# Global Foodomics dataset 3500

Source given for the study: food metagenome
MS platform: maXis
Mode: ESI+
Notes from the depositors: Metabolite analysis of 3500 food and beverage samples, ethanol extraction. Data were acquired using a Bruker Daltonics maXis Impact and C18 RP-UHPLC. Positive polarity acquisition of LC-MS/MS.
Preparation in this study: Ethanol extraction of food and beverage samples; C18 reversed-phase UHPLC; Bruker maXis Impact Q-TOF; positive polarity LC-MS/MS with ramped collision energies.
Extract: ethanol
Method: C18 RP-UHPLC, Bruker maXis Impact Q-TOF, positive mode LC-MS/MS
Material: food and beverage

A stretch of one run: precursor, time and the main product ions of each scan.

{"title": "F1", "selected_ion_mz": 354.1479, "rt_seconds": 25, "peaks": {"204.0611": 4, "203.0657": 5, "202.0640": 80, "201.0553": 4, "185.0375": 17, "156.0592": 12, "141.0470": 24, "136.0764": 8, "128.0403": 33, "127.0323": 100}}

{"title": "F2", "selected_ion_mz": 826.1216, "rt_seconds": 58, "peaks": {"623.0319": 14, "622.0288": 100, "205.0969": 14, "189.0713": 4, "188.0699": 24}}

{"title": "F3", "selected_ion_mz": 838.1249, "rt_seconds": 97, "peaks": {"623.0334": 15, "622.0285": 100, "217.0977": 27, "144.0807": 19}}

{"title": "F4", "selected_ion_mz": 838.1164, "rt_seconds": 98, "peaks": {"623.0353": 17, "622.0281": 100, "217.0970": 22, "144.0798": 11}}

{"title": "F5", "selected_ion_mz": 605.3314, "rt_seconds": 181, "peaks": {"605.3269": 9, "407.1924": 28, "261.1186": 6, "245.1332": 19, "244.1288": 100, "233.1298": 5, "227.1024": 9, "199.1436": 19, "147.0769": 27, "136.0759": 14, "130.0505": 6}}

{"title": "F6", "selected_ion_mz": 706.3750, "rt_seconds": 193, "peaks": {"706.3763": 10, "644.0153": 6, "509.2417": 4, "508.2388": 13, "459.2535": 4, "346.1800": 16, "345.1768": 100, "328.1482": 11, "327.1692": 9, "261.1232": 5, "248.1253": 11, "231.0961": 12, "227.1205": 4, "226.1188": 42, "199.1444": 13, "198.1234": 7, "171.1488": 9, "136.0730": 6}}

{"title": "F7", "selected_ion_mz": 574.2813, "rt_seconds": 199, "peaks": {"561.3038": 14, "459.2094": 6, "446.2725": 29, "375.2339": 6, "361.1407": 17, "360.1398": 42, "343.1641": 7, "342.1320": 10, "315.1284": 9, "259.0910": 9, "245.1249": 8, "244.0911": 18, "232.1003": 8, "231.0972": 89, "213.0880": 10, "203.1023": 100, "201.1250": 12, "187.0724": 6, "185.1279": 8, "175.1183": 9, "168.0623": 8, "158.0878": 8, "140.0705": 18, "102.0560": 12, "86.0980": 6, "70.0665": 6}}

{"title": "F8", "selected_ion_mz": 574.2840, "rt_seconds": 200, "peaks": {"561.2947": 11, "447.2752": 6, "446.2749": 44, "441.2295": 7, "360.1421": 40, "358.2006": 5, "343.1677": 6, "342.1281": 9, "315.1314": 11, "312.1578": 9, "287.1288": 6, "262.1511": 13, "259.0922": 15, "245.1207": 7, "244.0940": 25, "241.0869": 6, "232.0990": 11, "231.0971": 89, "227.1071": 6, "205.1031": 7, "204.1071": 13, "203.1027": 100, "201.1241": 20, "187.0677": 6, "185.0915": 16, "183.1124": 6, "175.1176": 16, "168.0659": 9, "159.0748": 8, "158.0875": 8, "157.0966": 10, "140.0702": 9, "102.0518": 7}}

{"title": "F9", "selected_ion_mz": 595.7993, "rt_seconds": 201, "peaks": {"595.7989": 100, "587.3071": 3, "586.8320": 2, "561.3148": 2, "543.2482": 3, "482.2642": 4, "481.7635": 12, "464.2586": 4, "425.2522": 4, "424.7484": 12, "424.2479": 18, "415.1425": 6, "344.1103": 7, "244.1003": 2, "231.0594": 4, "230.0856": 2, "229.0824": 8, "203.1493": 9, "203.0598": 2, "186.1257": 2, "140.1140": 2, "120.0777": 2, "114.0549": 7}}

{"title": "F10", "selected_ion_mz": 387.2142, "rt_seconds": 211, "peaks": {"387.2122": 100, "301.1866": 5, "255.1331": 18, "243.1205": 5, "225.1196": 10, "183.1100": 6, "136.0754": 5, "129.1001": 7, "120.0767": 5, "110.0781": 5, "84.0836": 7}}

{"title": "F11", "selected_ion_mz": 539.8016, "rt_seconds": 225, "peaks": {"475.2823": 5, "474.2739": 15, "473.2729": 67, "455.2648": 7, "438.2348": 6, "389.1805": 4, "376.2209": 7, "359.1957": 10, "358.2053": 7, "344.2013": 8, "327.1682": 12, "248.1607": 17, "246.1349": 6, "245.1312": 42, "227.1223": 5, "226.1185": 27, "219.1357": 6, "218.1401": 14, "217.1365": 100, "213.1595": 8, "199.1446": 6, "198.1243": 8, "185.1634": 7, "173.1170": 4, "172.1153": 38, "171.1490": 9, "136.0757": 13, "129.1014": 5, "115.0854": 4, "104.0524": 10, "86.0962": 4}}

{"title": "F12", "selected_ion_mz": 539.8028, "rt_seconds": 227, "peaks": {"474.2768": 15, "473.2722": 57, "455.2623": 5, "438.2317": 6, "376.2200": 7, "359.1924": 11, "358.2062": 6, "344.1999": 9, "327.1664": 13, "248.1602": 14, "246.1354": 4, "245.1319": 32, "235.1439": 4, "226.1181": 27, "219.1340": 4, "218.1400": 12, "217.1364": 100, "213.1589": 6, "199.1433": 9, "198.1237": 8, "185.1650": 9, "172.1145": 32, "171.1487": 11, "136.0755": 14, "115.0867": 5, "104.0523": 13}}

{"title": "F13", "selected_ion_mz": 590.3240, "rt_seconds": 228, "peaks": {"575.3235": 13, "574.3220": 48, "490.2337": 6, "477.2673": 4, "455.2590": 9, "443.2666": 6, "438.2318": 4, "389.1829": 6, "349.2079": 9, "344.1992": 17, "327.1666": 18, "248.1617": 6, "247.1338": 6, "246.1335": 8, "245.1325": 48, "235.1430": 4, "230.1507": 16, "227.1219": 6, "226.1189": 26, "218.1392": 12, "217.1370": 100, "213.1585": 8, "199.1426": 5, "198.1216": 8, "172.1151": 24, "171.1462": 7, "136.0742": 11, "129.1009": 14, "104.0527": 13, "72.0815": 5}}

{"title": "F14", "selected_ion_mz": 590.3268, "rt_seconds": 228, "peaks": {"575.3201": 10, "574.3185": 33, "490.2326": 6, "459.2535": 6, "455.2639": 6, "443.2624": 4, "438.2372": 5, "349.2070": 8, "344.2024": 23, "327.1668": 26, "261.1252": 4, "248.1638": 8, "246.1346": 5, "245.1320": 51, "230.1466": 10, "227.1187": 5, "226.1193": 25, "218.1363": 12, "217.1364": 100, "213.1572": 8, "212.1386": 5, "199.1431": 8, "198.1255": 5, "185.1640": 6, "172.1146": 26, "171.1491": 10, "136.0753": 16, "129.1014": 17, "104.0544": 11, "72.0820": 5}}

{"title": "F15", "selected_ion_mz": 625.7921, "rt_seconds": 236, "peaks": {"624.0352": 18, "623.0318": 100, "622.0298": 53, "558.0148": 4, "541.0085": 8, "540.0071": 12, "477.9899": 6}}

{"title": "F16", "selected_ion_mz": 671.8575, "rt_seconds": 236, "peaks": {"556.3038": 10, "538.2959": 5, "512.2747": 7, "490.2258": 6, "455.2625": 23, "450.7238": 6, "443.2708": 10, "415.2764": 5, "411.2233": 8, "369.1958": 5, "362.2114": 5, "358.2086": 5, "345.2020": 7, "344.2005": 52, "340.1990": 4, "327.1677": 20, "312.2294": 6, "283.1334": 10, "246.1359": 21, "245.1303": 91, "230.1497": 17, "226.1193": 22, "226.0903": 5, "218.1368": 15, "217.1362": 100, "213.1590": 10, "212.1404": 5, "199.1439": 11, "198.1196": 5, "185.1603": 5, "182.0828": 8, "172.1149": 18, "171.1497": 7, "136.0761": 12, "129.1006": 16, "104.0532": 14}}

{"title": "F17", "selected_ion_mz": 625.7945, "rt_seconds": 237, "peaks": {"624.0349": 19, "623.0324": 100, "622.0300": 57, "541.0112": 9, "540.0099": 11, "477.9908": 5, "393.9727": 5}}

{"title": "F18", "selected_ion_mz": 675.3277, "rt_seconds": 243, "peaks": {"527.2801": 6, "413.2033": 5, "412.1831": 7, "411.1783": 20, "313.1516": 5, "295.1394": 5, "286.1742": 6, "242.1132": 6, "226.1010": 4, "225.0983": 31, "224.1019": 10, "216.1430": 18, "215.1388": 100}}

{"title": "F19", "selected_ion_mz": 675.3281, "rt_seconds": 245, "peaks": {"527.2883": 5, "412.1792": 6, "411.1783": 22, "313.1527": 5, "295.1401": 4, "286.1775": 5, "242.1157": 4, "225.0975": 34, "224.1012": 8, "216.1426": 14, "215.1394": 100, "155.0806": 5, "70.0673": 5}}

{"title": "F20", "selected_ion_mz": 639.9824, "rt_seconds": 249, "peaks": {"636.2769": 12, "609.2898": 8, "608.2816": 14, "588.3357": 8, "587.3328": 24, "586.3335": 87, "558.2436": 11, "536.2270": 8, "529.3123": 23, "411.1801": 10, "386.2150": 8, "385.7137": 9, "372.1670": 31, "371.2451": 16, "354.2129": 37, "354.1570": 13, "342.6967": 33, "342.1949": 82, "324.1469": 14, "265.1170": 23, "242.1140": 11, "238.1260": 22, "237.1231": 100, "225.0986": 11, "215.1374": 14, "213.0859": 8, "192.1015": 14, "185.0926": 9, "175.1177": 18, "169.1323": 8, "159.0926": 12, "155.0818": 19, "136.0761": 27, "120.0815": 11, "110.0700": 19, "70.0667": 13}}

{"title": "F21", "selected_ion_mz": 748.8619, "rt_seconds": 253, "peaks": {"632.7951": 6, "559.2568": 5, "558.2543": 12, "530.2506": 7, "527.2825": 8, "413.2078": 5, "373.1696": 6, "372.1674": 20, "354.1568": 5, "313.1522": 7, "295.1404": 6, "286.1737": 6, "260.1253": 5, "242.1126": 5, "225.1006": 5, "224.1033": 8, "216.1427": 11, "215.1382": 100, "70.0656": 5}}

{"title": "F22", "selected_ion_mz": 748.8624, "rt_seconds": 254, "peaks": {"748.8560": 8, "559.2505": 8, "558.2425": 7, "531.2646": 4, "530.2488": 8, "527.2866": 9, "373.1691": 10, "372.1686": 27, "355.1575": 4, "354.1570": 5, "313.1501": 7, "295.1453": 6, "286.1749": 11, "242.1145": 11, "224.1017": 8, "216.1415": 15, "215.1385": 100, "155.0816": 8, "110.0715": 5, "70.0664": 6}}

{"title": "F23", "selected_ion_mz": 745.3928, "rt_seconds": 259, "peaks": {"719.3722": 12, "618.3214": 6, "558.2956": 8, "556.3100": 6, "538.2941": 5, "455.2653": 8, "443.2738": 13, "442.7317": 7, "415.2767": 7, "394.1783": 6, "389.1816": 6, "346.1931": 6, "345.2038": 13, "344.2008": 66, "329.1480": 8, "327.1702": 14, "283.1402": 6, "263.1408": 8, "247.1237": 6, "246.1359": 12, "245.1315": 100, "237.1265": 6, "230.1472": 12, "228.1338": 9, "226.1200": 19, "219.1374": 5, "218.1403": 11, "217.1368": 80, "199.1428": 8, "198.1254": 6, "172.1134": 10, "171.1490": 11, "136.0752": 24, "129.1016": 10, "120.0829": 7, "104.0536": 8}}

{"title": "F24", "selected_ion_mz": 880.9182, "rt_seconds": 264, "peaks": {"880.9265": 6, "823.3571": 5, "822.3602": 8, "774.8607": 5, "774.3537": 4, "773.8636": 5, "764.8510": 4, "729.8373": 5, "636.2946": 4, "614.3098": 6, "609.2808": 4, "608.2835": 5, "528.2829": 7, "527.2822": 25, "313.1518": 9, "295.1409": 9, "287.1778": 5, "286.1748": 5, "242.1124": 8, "237.1225": 9, "224.1056": 6, "216.1422": 15, "215.1384": 100, "169.1340": 4}}

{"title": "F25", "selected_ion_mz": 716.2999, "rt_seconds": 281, "peaks": {"716.2983": 100, "700.3172": 3, "572.2632": 1, "556.2521": 2, "555.2520": 5, "554.2457": 19, "539.2884": 2, "538.2823": 3, "536.2271": 4, "524.2420": 2, "520.2617": 1}}

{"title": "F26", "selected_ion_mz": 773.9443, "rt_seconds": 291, "peaks": {"516.3000": 4, "499.2928": 4, "498.2887": 15, "481.2817": 9, "480.2787": 29, "464.2699": 9, "463.2709": 28, "462.2680": 100, "338.2570": 6, "337.2530": 21, "319.2419": 4}}

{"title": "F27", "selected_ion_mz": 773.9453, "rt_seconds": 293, "peaks": {"516.3010": 4, "499.2917": 4, "498.2894": 14, "481.2818": 9, "480.2784": 30, "464.2692": 9, "463.2715": 30, "462.2677": 100, "338.2561": 5, "337.2528": 21}}

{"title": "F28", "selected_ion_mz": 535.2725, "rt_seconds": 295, "peaks": {"520.2681": 10, "518.2273": 10, "503.2630": 4, "502.2600": 17, "501.2162": 4, "500.2164": 17, "485.2527": 5, "484.2505": 25, "480.2797": 9, "464.2739": 9, "463.2713": 31, "462.2676": 100, "413.2664": 19, "395.2571": 13, "359.2366": 5, "338.2569": 11, "337.2527": 38, "319.2415": 11, "227.1425": 6, "209.1320": 5, "208.0626": 7, "199.1488": 4, "148.0034": 38, "126.0208": 10}}

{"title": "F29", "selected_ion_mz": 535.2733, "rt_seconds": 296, "peaks": {"520.2708": 17, "518.2234": 8, "503.2640": 5, "502.2609": 26, "501.2179": 6, "500.2123": 12, "485.2537": 9, "484.2498": 42, "480.2782": 8, "474.2423": 6, "464.2730": 7, "463.2702": 31, "462.2674": 100, "414.2722": 5, "413.2664": 25, "395.2569": 19, "377.2454": 6, "359.2375": 5, "338.2567": 10, "337.2533": 42, "319.2427": 13, "303.2319": 6, "227.1416": 10, "213.1621": 5, "209.1336": 5, "208.0644": 8, "148.0040": 64, "126.0213": 10}}

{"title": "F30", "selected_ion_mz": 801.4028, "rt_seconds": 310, "peaks": {"714.3528": 6, "622.0281": 5, "613.2980": 6, "604.3195": 6, "581.2811": 9, "580.7808": 9, "513.2449": 5, "500.2523": 9, "499.7532": 13, "499.2421": 11, "485.2556": 7, "443.2532": 8, "442.2603": 8, "441.2534": 45, "413.2603": 6, "344.1822": 8, "343.1892": 19, "342.1844": 100, "314.1862": 5, "263.1394": 6, "235.1440": 6, "233.1281": 5, "229.0995": 26, "202.1080": 5, "201.1073": 26, "185.1604": 6, "136.0748": 11, "86.0968": 20}}

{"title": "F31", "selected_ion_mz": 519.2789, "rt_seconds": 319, "peaks": {"504.2752": 12, "504.2357": 5, "503.2336": 13, "502.2296": 43, "487.2697": 16, "486.2650": 80, "476.2618": 7, "466.2857": 8, "465.2855": 30, "464.2834": 100, "340.2722": 5, "339.2688": 24, "321.2563": 7, "314.1399": 5, "302.1413": 6, "288.1273": 4, "215.1786": 9, "208.0641": 9, "202.1660": 4, "201.1635": 17, "189.1640": 4, "177.1264": 4, "175.1484": 8, "161.1314": 7, "149.1321": 5, "148.0037": 78, "147.1180": 5, "126.0215": 14}}

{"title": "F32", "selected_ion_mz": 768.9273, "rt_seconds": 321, "peaks": {"538.2489": 5, "522.2883": 10, "505.2788": 5, "504.2754": 10, "503.2332": 5, "502.2309": 17, "487.2677": 8, "486.2659": 19, "482.2918": 6, "466.2848": 11, "465.2859": 23, "464.2832": 100, "397.3114": 5, "339.2664": 11, "302.1449": 4, "215.1807": 4, "201.1610": 5, "175.1470": 4}}

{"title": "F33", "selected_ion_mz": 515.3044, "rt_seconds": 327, "peaks": {"479.2831": 6, "418.3397": 4, "417.3349": 7, "400.3290": 33, "399.3263": 100, "382.3185": 7, "381.3158": 27, "363.2997": 6, "253.1945": 5, "241.1962": 7, "227.1806": 5, "213.1661": 5, "199.1483": 4, "159.1178": 7, "149.1307": 5, "145.1006": 6}}

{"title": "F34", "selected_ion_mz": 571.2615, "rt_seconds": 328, "peaks": {"571.2624": 100, "554.2501": 2, "553.2522": 9, "535.2433": 2, "517.2255": 1, "491.3094": 1, "476.3453": 2, "475.3414": 12, "458.3337": 2, "457.3286": 5, "439.3163": 2, "381.3163": 2}}

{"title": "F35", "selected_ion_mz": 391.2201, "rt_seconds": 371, "peaks": {"391.2198": 100, "373.2089": 26, "122.9771": 7, "104.9674": 5, "97.1008": 4}}

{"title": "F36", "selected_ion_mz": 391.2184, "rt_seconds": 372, "peaks": {"391.2210": 100, "374.2155": 5, "373.2093": 22, "122.9774": 12, "104.9672": 10}}

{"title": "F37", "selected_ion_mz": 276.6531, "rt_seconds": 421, "peaks": {"258.0416": 13, "228.9865": 18, "216.9788": 39, "198.9695": 13, "190.9586": 11, "184.0741": 100, "180.9574": 15, "172.9505": 16, "167.0862": 11, "162.9470": 14, "154.9424": 23, "149.0124": 21, "139.0302": 13, "136.9314": 60, "130.9991": 13, "125.0001": 15, "112.9906": 30, "104.1067": 49}}

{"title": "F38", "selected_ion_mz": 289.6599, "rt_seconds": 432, "peaks": {"274.0148": 12, "270.9631": 18, "258.0321": 17, "256.0027": 54, "244.0263": 14, "228.9803": 28, "216.9799": 37, "214.9399": 55, "198.9659": 22, "197.9396": 14, "184.0722": 100, "180.9545": 16, "172.9480": 16, "162.9482": 21, "154.9360": 22, "149.0150": 36, "139.0327": 15, "136.9287": 13, "124.9995": 33, "112.9916": 23, "104.1056": 56}}

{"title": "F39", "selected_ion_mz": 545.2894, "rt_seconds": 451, "peaks": {"543.1344": 15, "535.2631": 4, "534.2473": 9, "496.2465": 6, "495.2396": 26, "488.2882": 7, "487.2823": 15, "478.2384": 7, "477.2283": 43, "462.2639": 11, "461.2661": 63, "459.2151": 4, "443.2542": 16, "421.2077": 4, "364.9664": 5, "343.3108": 6, "342.3089": 23, "341.3055": 100, "308.9441": 6, "246.9848": 4, "228.9770": 5, "207.9977": 23, "195.0021": 12, "189.9848": 7, "184.0727": 39, "176.9918": 5, "146.9820": 16, "120.9667": 5, "88.0388": 5}}

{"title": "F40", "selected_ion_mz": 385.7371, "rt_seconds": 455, "peaks": {"359.2512": 18, "342.2416": 13, "307.1595": 14, "289.1449": 10, "246.9916": 35, "228.9778": 86, "210.9680": 49, "192.9592": 26, "190.9604": 36, "172.9529": 69, "154.9420": 100, "136.9311": 41}}
